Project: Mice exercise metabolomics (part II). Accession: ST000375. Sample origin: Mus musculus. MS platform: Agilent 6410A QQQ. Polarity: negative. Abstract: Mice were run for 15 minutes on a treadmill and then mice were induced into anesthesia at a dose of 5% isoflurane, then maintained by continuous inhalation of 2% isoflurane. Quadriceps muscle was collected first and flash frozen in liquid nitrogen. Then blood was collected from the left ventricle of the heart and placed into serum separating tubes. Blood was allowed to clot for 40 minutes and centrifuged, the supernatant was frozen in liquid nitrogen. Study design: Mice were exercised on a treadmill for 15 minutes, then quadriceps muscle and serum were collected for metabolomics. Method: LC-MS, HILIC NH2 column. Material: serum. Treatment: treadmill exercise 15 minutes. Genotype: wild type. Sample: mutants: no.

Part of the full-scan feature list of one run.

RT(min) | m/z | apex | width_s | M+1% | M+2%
16.50 | 116.966 | 1.4e3 | 22 | - | -
16.50 | 108.905 | 1.2e3 | 26 | - | -
16.50 | 433.300 | 1.1e3 | 49 | - | -
16.50 | 331.112 | 1.1e3 | 9 | - | -
16.52 | 256.240 | 1.1e3 | 16 | - | -
16.52 | 330.080 | 9.0e2 | 19 | - | -
16.52 | 112.899 | 8.5e2 | 19 | - | -
16.54 | 339.037 | 1.2e3 | 20 | - | -
16.54 | 171.142 | 9.4e2 | 13 | - | -
16.54 | 206.873 | 9.2e2 | 17 | - | -
16.54 | 192.960 | 9.0e2 | 27 | - | -
16.55 | 487.288 | 2.5e3 | 38 | - | -
16.57 | 398.959 | 3.3e3 | 5 | - | -
16.57 | 434.921 | 2.3e3 | 8 | - | -
16.57 | 418.948 | 1.0e3 | 9 | - | -
16.59 | 248.976 | 3.6e3 | 20 | - | -
16.59 | 398.956 | 3.2e3 | 8 | - | -
16.59 | 436.914 | 1.8e3 | 8 | - | -
16.59 | 380.990 | 1.4e3 | 7 | - | -
16.59 | 647.069 | 1.0e3 | 7 | - | -
16.59 | 263.050 | 9.4e2 | 17 | - | -
16.59 | 288.915 | 9.3e2 | 4 | - | -
16.60 | 60.997 | 1.9e3 | 34 | - | -
16.60 | 211.004 | 1.6e3 | 5 | - | -
16.60 | 345.092 | 1.5e3 | 30 | - | -
16.60 | 345.013 | 1.3e3 | 9 | - | -
16.60 | 317.985 | 1.3e3 | 6 | - | -
16.60 | 176.047 | 1.2e3 | 8 | - | -
16.60 | 382.984 | 1.0e3 | 7 | - | -
16.60 | 685.112 | 1.0e3 | 7 | - | -
16.60 | 472.886 | 8.9e2 | 8 | - | -
16.62 | 419.034 | 1.2e3 | 5 | - | -
16.62 | 670.089 | 1.2e3 | 5 | - | -
16.62 | 337.060 | 1.0e3 | 8 | - | -
16.62 | 114.928 | 9.5e2 | 24 | - | -
16.62 | 457.949 | 9.2e2 | 7 | - | -
16.62 | 250.987 | 8.4e2 | 9 | - | -
16.62 | 488.282 | 8.3e2 | 36 | - | -
16.64 | 419.991 | 3.7e3 | 8 | - | -
16.64 | 435.008 | 3.6e3 | 8 | - | -
16.64 | 132.941 | 2.5e3 | 51 | - | -
16.64 | 368.041 | 1.0e3 | 6 | - | -
16.64 | 383.058 | 9.7e2 | 7 | - | -
16.64 | 404.016 | 9.6e2 | 7 | - | -
16.65 | 436.999 | 2.0e3 | 7 | - | -
16.65 | 421.984 | 1.9e3 | 7 | - | -
16.65 | 133.015 | 1.8e3 | 8 | - | -
16.65 | 274.056 | 1.7e3 | 24 | - | -
16.65 | 134.049 | 1.2e3 | 4 | - | -
16.65 | 143.109 | 1.0e3 | 36 | - | -
16.65 | 208.074 | 8.6e2 | 20 | - | -
16.65 | 513.299 | 8.5e2 | 36 | - | -
16.67 | 325.023 | 1.9e3 | 8 | - | -
16.67 | 248.044 | 1.6e3 | 9 | - | -
16.67 | 331.108 | 1.2e3 | 15 | - | -
16.67 | 327.023 | 9.6e2 | 14 | - | -
16.67 | 310.796 | 8.4e2 | 11 | - | -
16.69 | 138.944 | 1.5e3 | 30 | - | -
16.69 | 116.963 | 1.2e3 | 16 | - | -
16.69 | 489.281 | 1.2e3 | 25 | - | -
16.69 | 162.842 | 1.2e3 | 11 | - | -
16.69 | 515.290 | 8.9e2 | 33 | - | -
16.69 | 230.852 | 8.7e2 | 8 | - | -
16.70 | 254.984 | 2.1e3 | 6 | - | -
16.70 | 157.125 | 1.9e3 | 154 | - | -
16.70 | 160.844 | 1.3e3 | 8 | - | -
16.70 | 470.259 | 1.3e3 | 36 | - | -
16.70 | 255.827 | 9.7e2 | 4 | - | -
16.72 | 257.822 | 1.2e3 | 5 | - | -
16.72 | 176.048 | 1.1e3 | 33 | - | -
16.74 | 197.810 | 2.8e3 | 8 | - | -
16.74 | 210.930 | 2.2e3 | 19 | - | -
16.74 | 288.910 | 1.2e3 | 12 | - | -
16.74 | 156.993 | 1.0e3 | 12 | - | -
16.75 | 195.813 | 2.1e3 | 11 | - | -
16.75 | 199.807 | 1.4e3 | 9 | - | -
16.75 | 285.100 | 1.2e3 | 19 | - | -
16.75 | 270.860 | 8.4e2 | 5 | - | -
16.77 | 1191.086 | 3.9e3 | 7 | - | -
16.77 | 611.147 | 1.1e3 | 16 | - | -
16.77 | 116.967 | 1.1e3 | 8 | - | -
16.79 | 1087.897 | 2.9e3 | 8 | - | -
16.79 | 1187.582 | 2.7e3 | 6 | - | -
16.79 | 1085.774 | 2.7e3 | 9 | - | -
16.79 | 1189.377 | 2.7e3 | 12 | - | -
16.79 | 249.037 | 2.2e3 | 8 | - | -
16.79 | 1081.249 | 1.7e3 | 8 | - | -
16.79 | 286.836 | 1.1e3 | 16 | - | -
16.80 | 1191.291 | 2.3e3 | 13 | - | -
16.82 | 1079.536 | 2.8e3 | 7 | - | -
16.82 | 1199.065 | 1.4e3 | 6 | - | -
16.82 | 442.766 | 1.3e3 | 8 | - | -
16.82 | 1095.335 | 1.3e3 | 7 | - | -
16.82 | 346.803 | 9.9e2 | 9 | - | -
16.84 | 272.870 | 1.5e3 | 8 | - | -
16.84 | 1195.266 | 1.5e3 | 11 | - | -
16.84 | 141.019 | 1.3e3 | 39 | - | -
16.84 | 250.861 | 9.1e2 | 26 | - | -
16.87 | 1088.167 | 3.4e3 | 6 | - | -
16.87 | 306.836 | 1.3e3 | 49 | - | -
